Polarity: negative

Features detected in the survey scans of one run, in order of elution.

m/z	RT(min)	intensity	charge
140.901	0.49	1.4e1	-
632.630	0.49	5.2e0	-
376.717	0.49	5.1e0	-
308.788	0.51	2.4e1	-
218.828	0.53	1.2e1	-
486.693	0.53	5.1e0	-
387.793	0.53	4.1e0	-
333.769	0.53	3.0e0	-
394.833	0.58	8.1e0	-
189.891	0.58	4.1e0	-
136.892	0.58	3.7e0	-
306.793	0.60	2.1e1	-
180.849	0.60	9.1e0	-
648.638	0.60	3.5e0	-
142.896	0.61	1.3e1	-
102.943	0.61	1.2e1	-
122.969	0.65	1.9e1	-
137.009	0.65	1.3e1	-
240.865	0.66	1.4e1	-
492.846	1.04	2.3e1	-
134.019	1.04	2.2e1	-
348.944	1.05	1.9e1	-
437.362	1.07	2.2e1	-
146.901	1.09	2.5e1	-
398.787	1.09	2.3e1	-
256.897	1.11	2.2e1	-
405.789	1.12	2.3e1	-
560.912	1.12	2.2e1	-
122.971	1.12	1.9e1	-
431.956	1.12	1.9e1	-
463.927	1.14	2.1e1	-
232.952	1.14	1.7e1	-
140.901	1.14	1.6e1	-
128.034	1.14	1.5e1	-
116.006	1.14	1.2e1	-
254.077	1.17	2.1e1	-
540.052	1.17	1.8e1	-
434.024	1.19	1.3e1	-
452.035	1.21	2.4e1	-
112.988	1.21	1.7e1	-
302.792	1.22	9.1e0	-
649.971	1.22	9.1e0	-
290.986	1.29	2.3e1	-
577.924	1.29	2.0e1	-
523.948	1.29	1.5e1	-
116.964	1.29	1.5e1	-
248.858	1.29	1.0e1	-
493.957	1.33	2.0e1	-
464.796	1.34	2.2e1	-
463.792	1.36	2.1e1	-
145.014	1.38	1.9e1	-
147.031	1.39	1.4e1	-
875.110	1.39	1.1e1	-
143.047	1.43	2.2e1	-
271.913	1.43	1.7e1	-
554.032	1.45	1.9e1	-
1045.972	1.45	1.8e1	-
257.983	1.46	2.3e1	-
933.951	1.48	2.5e1	-
456.803	1.48	2.1e1	-
811.874	1.48	1.9e1	-
462.799	1.51	2.2e1	-
552.836	1.51	1.9e1	-
440.963	1.51	1.7e1	-
1160.993	1.51	1.7e1	-
879.086	1.55	1.8e1	-
583.940	1.56	2.4e1	-
1489.956	1.56	2.4e1	1
495.973	1.56	2.3e1	-
1447.994	1.56	2.2e1	-
248.849	1.58	2.4e1	-
1436.047	1.58	1.5e1	-
172.917	1.67	2.3e1	-
304.784	1.67	1.7e1	-
244.937	1.70	2.1e1	-
196.955	1.72	1.8e1	-
156.961	1.72	1.2e1	-
694.871	1.72	1.2e1	-
137.012	1.72	1.0e1	-
621.992	1.73	1.9e1	-
143.900	1.75	1.3e1	-
148.901	1.75	9.1e0	-
144.899	1.80	1.3e1	-
620.017	1.84	1.8e1	-
246.857	1.84	1.8e1	-
247.942	1.84	1.4e1	-
795.947	1.84	1.1e1	-
243.858	1.84	1.0e1	-
673.061	1.85	1.6e1	-
191.025	1.85	1.1e1	-
190.891	1.87	1.1e1	-
591.920	1.90	1.0e1	-
288.935	1.94	9.1e0	-
455.054	1.96	2.5e1	-
509.968	1.96	1.8e1	-
306.784	1.96	1.0e1	-
1086.910	1.96	6.1e0	-
455.236	1.97	1.3e1	-
248.863	1.97	8.2e0	-
683.154	1.97	8.1e0	-
